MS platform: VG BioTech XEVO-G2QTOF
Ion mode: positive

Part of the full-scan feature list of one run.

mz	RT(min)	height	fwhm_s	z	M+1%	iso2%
353.261	8.72	6.3e2	1	-	-	-
181.123	8.72	8.1e2	2	-	-	-
156.991	8.73	3.6e2	0	-	-	-
91.506	8.73	3.8e2	0	-	-	-
186.956	8.73	3.4e2	3	-	-	-
111.520	8.73	3.7e2	1	-	-	-
275.198	8.74	3.2e2	1	-	-	-
353.268	8.74	8.5e2	4	-	-	-
261.221	8.75	3.9e2	2	-	-	-
110.021	8.75	3.8e2	1	-	-	-
170.096	8.76	3.2e2	1	-	-	-
293.211	8.76	4.8e2	4	-	-	-
139.988	8.76	7.9e2	4	-	-	-
130.049	8.77	3.4e2	1	-	-	-
275.201	8.78	6.5e2	3	-	-	-
141.984	8.78	4.3e2	1	-	-	-
476.280	8.79	4.4e2	1	-	-	-
353.274	8.79	4.0e2	1	-	-	-
156.991	8.79	3.6e2	1	-	-	-
476.279	8.80	5.5e2	4	-	-	-
90.508	8.80	3.4e2	2	-	-	-
353.266	8.81	3.7e2	2	-	-	-
279.095	8.81	3.4e2	1	-	-	-
116.071	8.81	3.3e2	1	-	-	-
518.318	8.83	8.1e2	1	-	-	-
158.962	8.83	6.3e2	3	-	-	-
90.507	8.83	5.2e2	2	-	-	-
139.988	8.85	8.0e2	4	-	-	-
186.955	8.86	3.6e2	5	-	-	-
184.985	8.88	4.7e2	3	-	-	-
519.320	8.88	3.4e2	1	-	-	-
156.992	8.88	3.5e2	1	-	-	-
110.018	8.89	4.3e2	1	-	-	-
519.330	8.90	3.6e2	0	-	-	-
111.522	8.90	3.2e2	2	-	-	-
184.985	8.91	4.2e2	3	-	-	-
111.520	8.92	4.1e2	1	-	-	-
141.986	8.93	3.2e2	1	-	-	-
158.963	8.95	5.0e2	1	-	-	-
223.062	8.99	4.9e2	2	-	-	-
